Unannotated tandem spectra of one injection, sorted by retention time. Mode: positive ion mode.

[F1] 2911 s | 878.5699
m_z = [286.9747, 287.8849, 548.4938, 552.4742, 618.8172, 623.4379, 633.2693, 693.8812, 726.7081, 727.6760, 728.8276, 778.8657, 793.6654, 818.7012, 821.0612, 855.6130, 860.8008, 861.7578]
rel = [999, 54, 58, 100, 61, 68, 113, 81, 115, 70, 77, 59, 359, 101, 72, 56, 199, 134]

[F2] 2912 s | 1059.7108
m_z = [536.0361, 543.7599, 573.6435, 705.0516, 726.7329, 805.9839, 875.6792, 891.6395, 892.7261, 897.7010, 947.6696, 974.6820, 999.9973, 1004.6127, 1010.0564, 1017.1331, 1040.9180, 1042.0450]
rel = [350, 385, 341, 372, 794, 349, 638, 715, 444, 423, 451, 361, 370, 389, 321, 639, 397, 999]

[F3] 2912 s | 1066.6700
m_z = [902.6163, 903.6182, 904.6219, 1065.0073, 1065.1151, 1066.6749]
rel = [23, 128, 80, 7, 8, 999]

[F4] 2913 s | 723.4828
m_z = [93.0692, 106.9039, 129.8368, 133.0854, 146.9812, 184.0726, 285.2187, 335.2186, 373.0078, 410.3167, 415.9906, 468.0223, 500.4786, 517.4138, 535.7013, 540.4734, 664.4650, 701.4594]
rel = [33, 34, 36, 41, 437, 266, 33, 34, 83, 33, 36, 36, 65, 34, 39, 999, 47, 41]

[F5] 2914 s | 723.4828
m_z = [540.6686, 625.6415, 663.5503, 664.5573, 665.4556, 705.1251, 705.7693, 706.6786]
rel = [57, 41, 59, 999, 34, 74, 155, 131]

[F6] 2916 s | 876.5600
m_z = [494.2160, 616.6578, 646.6450, 691.7559, 706.8593, 713.6709, 726.6248, 728.6722, 788.7528, 789.6541, 791.6281, 800.6147, 817.6528, 818.7120, 820.5771, 840.8917, 858.6505, 859.7836]
rel = [115, 287, 115, 315, 112, 107, 370, 106, 94, 119, 999, 85, 96, 247, 85, 96, 313, 395]

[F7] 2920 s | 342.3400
m_z = [282.3145]
rel = [999]

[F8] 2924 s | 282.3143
m_z = [97.0519, 149.1196, 156.1996, 181.1912, 183.1599, 191.1533, 195.0963, 208.0092, 210.2302, 212.1977, 222.1448, 223.1830, 224.2202, 225.2173, 240.1664, 247.2301, 264.2835, 265.2292]
rel = [52, 51, 51, 53, 47, 61, 92, 89, 206, 58, 268, 95, 121, 165, 49, 466, 371, 999]

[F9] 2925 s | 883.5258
m_z = [282.9977, 601.5770, 623.6058, 641.6023]
rel = [788, 406, 999, 68]

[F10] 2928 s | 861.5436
m_z = [299.0666, 414.3369, 479.2870, 480.3253, 483.3568, 497.3777, 501.3883, 505.3855, 601.6486, 676.6741, 699.7480, 717.5780, 750.6577, 774.7190, 776.7236, 802.6228, 843.6899, 844.7498]
rel = [134, 61, 244, 55, 98, 214, 160, 62, 145, 84, 992, 60, 79, 79, 999, 74, 335, 126]

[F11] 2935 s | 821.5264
m_z = [339.2991, 385.3140, 457.2811, 459.2975, 483.2947, 484.2057, 485.3161, 803.5946]
rel = [56, 65, 169, 651, 999, 34, 140, 144]

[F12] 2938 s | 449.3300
m_z = [123.1277, 141.0884, 142.1547, 143.1130, 195.1424, 289.2600, 290.1718, 291.1833, 307.2345, 308.2764, 309.2495, 389.4557, 391.4309, 413.4346, 430.5168, 431.5172, 432.4007, 433.2848]
rel = [61, 607, 528, 137, 69, 293, 832, 999, 78, 132, 218, 64, 216, 102, 74, 954, 158, 105]

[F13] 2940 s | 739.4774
m_z = [146.9811, 155.0100, 162.9561, 184.0728, 185.0765, 463.2125, 556.4447, 680.4258]
rel = [69, 34, 46, 999, 119, 36, 57, 36]

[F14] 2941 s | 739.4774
m_z = [184.1523, 185.1269, 437.3785, 463.3817, 475.2787, 501.3645, 556.5862, 627.8114, 641.7053, 665.5236, 678.6351, 679.6307, 680.5817, 681.7642, 682.8042, 721.5726, 722.6378, 726.6024]
rel = [238, 52, 49, 91, 65, 49, 130, 52, 116, 62, 47, 141, 999, 89, 42, 243, 62, 45]

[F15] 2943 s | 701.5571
m_z = [184.0297, 641.5419, 642.5284, 683.6197]
rel = [999, 140, 66, 155]

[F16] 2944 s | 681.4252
m_z = [184.0727, 185.0760, 439.2027, 457.1765, 479.2344, 481.2111, 495.2666, 513.2382, 535.2950, 537.2748, 569.3006, 591.3577, 593.3360, 625.3613, 647.4203]
rel = [86, 33, 51, 124, 59, 208, 105, 999, 211, 335, 531, 221, 137, 92, 143]

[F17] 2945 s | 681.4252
m_z = [569.4185, 591.5409, 625.4800, 626.1951, 647.5652]
rel = [156, 30, 999, 38, 124]

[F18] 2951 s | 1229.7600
m_z = [543.5413, 586.7898, 645.5380, 688.6620, 694.5983, 752.8973, 867.7136, 886.0417, 894.4462, 929.7083, 945.7808, 947.6685, 959.6897, 973.7075, 1008.0059, 1068.0834, 1144.7203, 1212.0363]
rel = [302, 402, 402, 646, 267, 552, 501, 497, 272, 385, 480, 246, 365, 250, 367, 440, 297, 999]

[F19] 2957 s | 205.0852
m_z = [105.0825, 113.1065, 123.1460, 135.1136, 143.0944, 148.1417, 149.0653, 159.1176, 163.0855, 164.0436, 169.1335, 177.1262, 187.2136, 189.2187, 194.9690]
rel = [102, 134, 59, 181, 79, 59, 999, 85, 513, 160, 50, 195, 361, 51, 43]

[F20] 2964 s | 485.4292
m_z = [233.2104, 353.3365, 359.3567, 363.2459, 365.3340, 387.2922, 397.4613, 425.3344, 427.4350, 429.3327, 440.3737, 443.3675, 449.4592, 450.5141, 466.3199, 467.4446, 468.5288, 477.3061]
rel = [79, 60, 84, 104, 77, 131, 76, 205, 226, 129, 57, 93, 97, 148, 407, 999, 254, 96]

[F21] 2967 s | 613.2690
m_z = [239.2343, 339.9298, 596.2775]
rel = [391, 215, 999]

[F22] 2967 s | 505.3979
m_z = [221.1488, 270.8220, 282.6919, 284.9265, 332.2710, 361.1794, 371.2250, 405.2488, 431.3520, 435.3608, 445.4647, 447.1924, 457.5588, 459.5549, 475.3474, 487.5219, 488.3792, 497.2123]
rel = [41, 56, 60, 45, 34, 48, 53, 46, 81, 50, 62, 87, 73, 176, 50, 999, 120, 386]

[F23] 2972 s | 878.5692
m_z = [287.0590, 536.6696, 623.4377, 637.8359, 679.4941, 726.8280, 728.8204, 738.7117, 743.8756, 793.7275, 802.9265, 818.7737, 819.8076, 820.7451, 842.2391, 843.6252, 860.8247, 861.8279]
rel = [999, 329, 81, 90, 94, 83, 115, 80, 122, 840, 85, 266, 160, 504, 96, 83, 483, 312]

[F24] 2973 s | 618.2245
m_z = [177.0243, 209.0332, 262.1719, 283.2649, 311.2602, 331.7897, 339.2890, 462.5278, 516.0698, 520.2858, 604.9294, 618.2257]
rel = [15, 18, 16, 27, 37, 18, 29, 17, 18, 16, 17, 999]

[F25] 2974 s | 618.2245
m_z = [280.1755, 308.2540, 351.4189, 377.3427, 405.4852, 427.6820, 520.7601, 543.6237, 556.0682, 556.6920, 557.8008, 559.6250, 560.4306, 582.6048, 599.6123, 600.6303, 601.3937, 602.1204]
rel = [226, 176, 124, 146, 110, 98, 143, 133, 109, 149, 200, 134, 318, 322, 805, 999, 316, 127]

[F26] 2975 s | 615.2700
m_z = [239.2200, 240.2439, 241.2315, 340.1167, 341.1306, 342.1121, 596.8937, 598.1753]
rel = [215, 85, 74, 49, 40, 110, 62, 999]

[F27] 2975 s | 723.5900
m_z = [124.9994, 184.0728, 185.0765, 186.0773, 540.4738, 664.4643]
rel = [35, 999, 256, 99, 134, 33]

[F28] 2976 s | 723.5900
m_z = [184.0541, 185.0450, 186.0267, 664.5876, 665.6475, 705.6613, 706.6692]
rel = [999, 275, 122, 370, 31, 85, 70]

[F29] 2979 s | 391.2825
m_z = [71.0862, 113.0811, 148.9976, 167.0377, 251.0439, 261.0457, 279.1203, 373.4008]
rel = [138, 325, 990, 206, 32, 213, 999, 38]

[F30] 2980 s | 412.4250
m_z = [112.9866, 137.9328, 170.8075, 171.0051, 189.0153, 198.9819, 239.1030, 300.3249, 301.1402, 351.3605, 392.7747, 394.4023]
rel = [32, 31, 30, 61, 214, 34, 35, 72, 999, 39, 34, 75]

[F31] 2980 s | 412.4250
m_z = [111.1369, 123.1337, 171.1284, 185.1509, 282.2925, 298.6823, 301.2703, 313.2105, 325.3971, 328.6886, 352.2968, 353.1794, 356.4279, 367.3266, 368.3468, 393.7093, 395.4277, 396.2831]
rel = [59, 77, 60, 41, 55, 82, 708, 84, 51, 44, 136, 58, 83, 53, 72, 127, 999, 51]

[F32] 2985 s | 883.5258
m_z = [283.0009, 601.5800, 623.5792, 624.2986, 641.5785]
rel = [558, 243, 999, 41, 57]

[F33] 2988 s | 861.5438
m_z = [345.3049, 503.1944, 519.5348, 536.7446, 555.2319, 579.3416, 601.6251, 602.3860, 618.6829, 676.8467, 699.7128, 715.6873, 730.6147, 776.6201, 777.8126, 801.6616, 843.7028, 844.7262]
rel = [121, 134, 117, 66, 74, 132, 828, 71, 61, 106, 83, 89, 180, 999, 128, 102, 359, 198]

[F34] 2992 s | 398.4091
m_z = [94.9618, 111.0444, 114.0969, 195.0397, 204.0143, 213.0533, 287.8484, 314.8268, 354.8397, 368.3871, 370.4021, 380.3892]
rel = [140, 211, 141, 154, 134, 191, 136, 165, 147, 249, 999, 838]

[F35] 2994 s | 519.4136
m_z = [164.9708, 207.1749, 281.2727, 397.3949, 433.4670, 442.4556, 457.4897, 459.5103, 461.4574, 463.4711, 475.3840, 483.5164, 487.4046, 500.7425, 501.5384, 502.5035, 503.1905, 511.0832]
rel = [78, 76, 108, 59, 59, 56, 67, 178, 120, 80, 75, 145, 64, 129, 999, 183, 135, 74]

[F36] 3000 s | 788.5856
m_z = [184.0347, 601.6842, 602.6446, 603.6599, 729.6798, 730.6528, 732.4813, 770.7249]
rel = [180, 90, 133, 999, 34, 246, 45, 40]

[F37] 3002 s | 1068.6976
m_z = [564.6851, 582.6065, 744.6375, 905.8667, 906.7472, 1050.9227]
rel = [170, 999, 315, 71, 420, 105]

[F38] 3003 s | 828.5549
m_z = [184.0966, 472.2526, 476.3696, 532.4469, 547.5864, 574.3584, 600.4451, 643.6252, 709.6464, 741.7500, 743.7192, 752.6881, 754.4785, 768.6553, 769.6581, 770.8285, 810.5485, 811.6479]
rel = [160, 270, 463, 138, 112, 320, 109, 138, 90, 185, 519, 141, 314, 919, 164, 131, 999, 260]

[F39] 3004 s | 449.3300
m_z = [99.0961, 142.1308, 149.1286, 151.1471, 289.2925, 290.2538, 291.2028, 308.2376, 309.2452, 373.4205, 375.4178, 391.2461, 393.4292, 413.3855, 430.6505, 431.4978, 432.5257, 433.2880]
rel = [108, 348, 74, 70, 177, 521, 535, 148, 142, 62, 99, 153, 70, 107, 91, 999, 97, 58]

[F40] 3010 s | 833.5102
m_z = [282.9729, 551.5725, 573.5234, 591.6185, 648.7042]
rel = [999, 353, 177, 56, 32]

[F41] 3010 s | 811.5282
m_z = [146.9812, 184.0725, 185.0760, 207.9966, 236.0283, 254.0797, 261.8225, 371.7890, 521.4542, 543.4359, 548.4703, 569.4535, 570.4552, 626.5180, 667.4262, 694.4484, 726.4996, 753.5217]
rel = [899, 563, 127, 183, 75, 52, 53, 50, 360, 999, 94, 66, 334, 115, 681, 200, 495, 175]

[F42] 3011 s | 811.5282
m_z = [625.6003, 626.6010, 726.5891, 752.6053, 753.6389, 793.7345, 794.7543]
rel = [58, 691, 999, 37, 393, 49, 44]

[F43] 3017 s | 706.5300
m_z = [124.9995, 184.0728, 185.0764, 186.0771]
rel = [50, 999, 232, 103]

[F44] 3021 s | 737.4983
m_z = [184.1353, 388.4779, 457.3062, 482.3902, 578.9574, 595.6604, 596.6638, 597.6963, 661.7042, 672.9905, 677.7745, 678.6870, 679.6045, 680.6018, 702.7297, 705.7794, 719.7190, 720.8462]
rel = [186, 79, 96, 154, 117, 206, 999, 94, 90, 86, 360, 745, 173, 78, 102, 75, 556, 107]

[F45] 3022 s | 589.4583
m_z = [163.2032, 235.2369, 245.2804, 265.2618, 319.3711, 327.3446, 339.3808, 353.3854, 488.5479, 515.6109, 529.5403, 531.4642, 532.6072, 533.5135, 554.6212, 570.7192, 571.6802, 572.6509]
rel = [58, 52, 50, 88, 221, 82, 277, 149, 52, 79, 84, 999, 64, 109, 51, 86, 370, 114]

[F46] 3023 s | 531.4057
m_z = [111.1042, 167.1323, 185.2102, 273.1894, 291.2047, 345.2451, 475.3457, 513.4794]
rel = [68, 46, 34, 391, 300, 999, 34, 488]

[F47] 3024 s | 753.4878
m_z = [95.0852, 121.1007, 135.1165, 146.9813, 147.9845, 547.4710, 548.4730, 569.4515, 570.4551]
rel = [46, 50, 50, 999, 44, 57, 161, 65, 187]

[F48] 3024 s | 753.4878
m_z = [569.5546, 570.5450, 693.5593, 694.5531]
rel = [174, 175, 913, 999]

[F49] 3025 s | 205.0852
m_z = [98.1325, 133.1375, 135.1708, 139.0769, 147.0335, 148.1098, 149.0853, 162.1905, 163.1655, 164.1767, 177.8901, 187.2039, 188.2112]
rel = [46, 35, 86, 35, 58, 62, 683, 145, 999, 393, 37, 859, 520]

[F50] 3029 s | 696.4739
m_z = [640.4809, 648.5073, 679.4797, 680.3495]
rel = [101, 150, 999, 44]

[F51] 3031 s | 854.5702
m_z = [287.0363, 397.4043, 557.8339, 601.3677, 669.7350, 734.5254, 735.5375, 753.7030, 767.6057, 768.5419, 769.6890, 794.6395, 795.7230, 796.8954, 818.4684, 836.6638, 837.7374, 846.1432]
rel = [97, 96, 112, 95, 363, 89, 80, 220, 999, 143, 414, 317, 188, 150, 105, 931, 633, 80]

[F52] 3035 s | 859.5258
m_z = [264.9749, 282.9814, 577.5754, 599.5795, 617.6071]
rel = [35, 999, 429, 378, 71]

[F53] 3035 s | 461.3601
m_z = [83.0607, 99.0839, 141.0771, 148.9704, 155.0827, 287.9828, 289.1290, 303.0977, 307.1826, 321.2699, 442.6859, 443.5135]
rel = [57, 342, 603, 74, 493, 37, 999, 751, 334, 277, 38, 132]

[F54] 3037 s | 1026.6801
m_z = [520.6566, 521.6483, 522.5946, 538.4916, 684.5555, 702.5518, 846.8425, 864.5759, 1008.8043]
rel = [73, 150, 93, 33, 61, 32, 73, 111, 999]

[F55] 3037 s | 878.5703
m_z = [300.9996, 341.3851, 412.2956, 516.3505, 519.5748, 536.6813, 551.3195, 599.9611, 618.6129, 679.5431, 698.6948, 700.7789, 724.8965, 802.9436, 818.6906, 820.7618, 860.7524, 861.9526]
rel = [204, 224, 232, 245, 210, 258, 282, 183, 255, 405, 202, 190, 204, 349, 885, 454, 999, 789]

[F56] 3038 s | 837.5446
m_z = [463.3573, 499.3159, 577.7363, 581.5593, 590.6191, 647.7831, 651.8669, 652.7253, 674.6946, 706.2101, 720.7250, 752.7412, 753.7377, 763.5491, 778.8083, 779.8514, 802.6108, 819.6626]
rel = [152, 301, 415, 167, 263, 214, 168, 366, 147, 135, 193, 600, 140, 129, 255, 134, 450, 999]

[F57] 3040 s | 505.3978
m_z = [231.2669, 239.2979, 257.2140, 264.2184, 265.3199, 266.2915, 267.2906, 269.3152, 281.0692, 283.1354, 321.3179, 445.4804, 447.4345, 449.4167, 469.5206, 487.4965, 488.5328, 496.9810]
rel = [46, 41, 73, 65, 141, 348, 154, 52, 69, 101, 36, 87, 147, 88, 72, 999, 174, 98]

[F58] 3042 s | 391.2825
m_z = [113.0866, 149.0384, 166.9741, 261.1653, 279.1891, 373.3969]
rel = [340, 979, 180, 180, 999, 51]

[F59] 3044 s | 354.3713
m_z = [103.0393, 175.0711, 336.3816, 337.2617]
rel = [999, 614, 110, 312]

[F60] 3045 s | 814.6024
m_z = [184.0533, 457.4069, 475.2902, 476.4292, 554.5306, 570.6755, 627.7264, 628.6949, 629.6973, 652.9395, 684.7247, 702.4437, 738.6477, 754.7631, 756.7274, 768.7823, 796.7473, 797.5765]
rel = [999, 72, 94, 89, 66, 47, 87, 187, 695, 47, 76, 55, 124, 76, 400, 60, 529, 151]

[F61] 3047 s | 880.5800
m_z = [287.0072, 463.2742, 466.4825, 477.8189, 569.5015, 625.5287, 737.7365, 750.8744, 760.7748, 771.0338, 793.7653, 807.9696, 820.9799, 822.5117, 846.0450, 849.5657, 861.9684, 862.7533]
rel = [999, 121, 100, 127, 232, 109, 102, 180, 168, 118, 120, 119, 149, 487, 238, 158, 202, 612]

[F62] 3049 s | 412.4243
m_z = [282.3427, 293.2392, 301.1728, 313.2552, 336.3121, 352.4122, 354.3813, 355.4168, 356.4160, 367.4018, 369.2704, 370.3560, 377.4143, 381.4373, 383.2940, 394.4731, 395.4181, 404.1194]
rel = [86, 37, 642, 40, 46, 128, 95, 96, 38, 131, 38, 68, 107, 49, 269, 999, 439, 46]

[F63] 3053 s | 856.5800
m_z = [463.3600, 601.7450, 612.6035, 655.1064, 656.7650, 671.8251, 698.7930, 733.6572, 744.5209, 758.8708, 769.5819, 796.6992, 798.7246, 821.1864, 822.0250, 824.8754, 838.7957, 839.6898]
rel = [104, 88, 150, 201, 98, 559, 104, 97, 92, 114, 380, 291, 153, 130, 192, 125, 999, 258]

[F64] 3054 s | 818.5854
m_z = [184.0620, 461.4123, 463.2277, 478.0438, 493.4436, 516.4283, 542.5452, 561.6545, 633.7922, 635.6078, 640.5402, 720.6807, 742.9647, 756.7551, 758.8263, 759.6245, 800.7321, 801.7974]
rel = [144, 151, 183, 133, 113, 137, 156, 119, 537, 999, 132, 121, 110, 139, 145, 405, 880, 335]

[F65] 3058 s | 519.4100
m_z = [181.0458, 281.1332, 357.3598, 358.3998, 405.3099, 407.3915, 433.4454, 459.4438, 460.5512, 461.4719, 463.4230, 473.4246, 474.4569, 483.5142, 501.4714, 502.4097, 503.2428, 511.2417]
rel = [63, 67, 97, 149, 49, 52, 52, 167, 72, 279, 122, 83, 52, 85, 999, 230, 169, 61]

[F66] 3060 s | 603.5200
m_z = [135.0839, 149.0697, 163.1305, 165.0933, 177.1552, 243.1892, 244.1586, 247.1823, 265.2416, 303.2317, 313.2663, 314.2970, 321.2679, 341.3195, 342.2972, 343.3056, 529.5781, 585.6419]
rel = [73, 40, 37, 45, 40, 47, 49, 153, 814, 40, 98, 99, 352, 599, 999, 420, 174, 59]

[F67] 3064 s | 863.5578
m_z = [283.0789, 285.0777, 525.3911, 580.4921, 581.5234, 603.6577, 674.6372, 678.5514, 748.7362, 778.7467, 779.5898, 789.6654, 803.6021, 805.6000, 827.9176, 845.6768, 846.5302, 847.6484]
rel = [94, 82, 108, 38, 123, 233, 44, 43, 61, 999, 78, 68, 94, 39, 50, 267, 103, 55]

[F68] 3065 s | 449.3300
m_z = [123.0833, 141.1362, 142.1815, 150.1824, 289.1071, 290.1777, 291.2685, 307.3730, 308.2888, 309.2372, 361.3775, 373.2797, 375.4250, 389.4085, 405.4522, 407.4902, 431.4204, 432.3802]
rel = [63, 224, 162, 55, 96, 394, 464, 72, 62, 147, 54, 53, 52, 102, 49, 54, 999, 110]

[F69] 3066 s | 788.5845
m_z = [184.0443, 601.6783, 602.9376, 603.6243, 730.6763, 770.7625, 771.6365]
rel = [351, 84, 176, 999, 194, 96, 37]

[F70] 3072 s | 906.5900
m_z = [286.9838, 287.9026, 429.2545, 463.5458, 582.7024, 601.7507, 625.4152, 643.6920, 846.8827, 848.7020, 881.4250, 888.6488, 889.6887]
rel = [999, 45, 61, 54, 71, 39, 105, 55, 34, 50, 34, 154, 85]

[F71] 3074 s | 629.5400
m_z = [271.3344, 272.2732, 273.2951, 339.3430, 340.3411, 341.3276, 611.7430, 612.5961]
rel = [34, 69, 42, 429, 999, 649, 123, 32]

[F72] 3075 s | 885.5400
m_z = [283.0697, 603.6431, 625.6600, 643.6653]
rel = [999, 448, 602, 70]

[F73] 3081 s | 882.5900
m_z = [283.0869, 286.9510, 287.9970, 483.4094, 552.5582, 577.5744, 582.9301, 597.3492, 622.7483, 623.6213, 626.4004, 697.5315, 741.5884, 748.6436, 806.8336, 824.7869, 857.9197, 864.6559]
rel = [167, 999, 227, 99, 54, 413, 50, 67, 71, 413, 48, 106, 87, 48, 67, 93, 49, 282]

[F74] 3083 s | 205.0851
m_z = [122.9969, 144.9661, 146.0458, 147.0921, 148.1132, 149.1104, 158.0966, 163.1168, 164.0581, 190.1221]
rel = [98, 31, 93, 45, 194, 999, 39, 237, 279, 46]

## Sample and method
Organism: Homo sapiens
Acquired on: LTQ Orbitrap Velos
Time: 48 h
Method: lipidomics, positive mode, LTQ Orbitrap Velos, HSS T3 column
Extract: MPLEx chloroform/methanol, organic phase
Treatment: mock infection
Material: primary human airway epithelial cells
Title: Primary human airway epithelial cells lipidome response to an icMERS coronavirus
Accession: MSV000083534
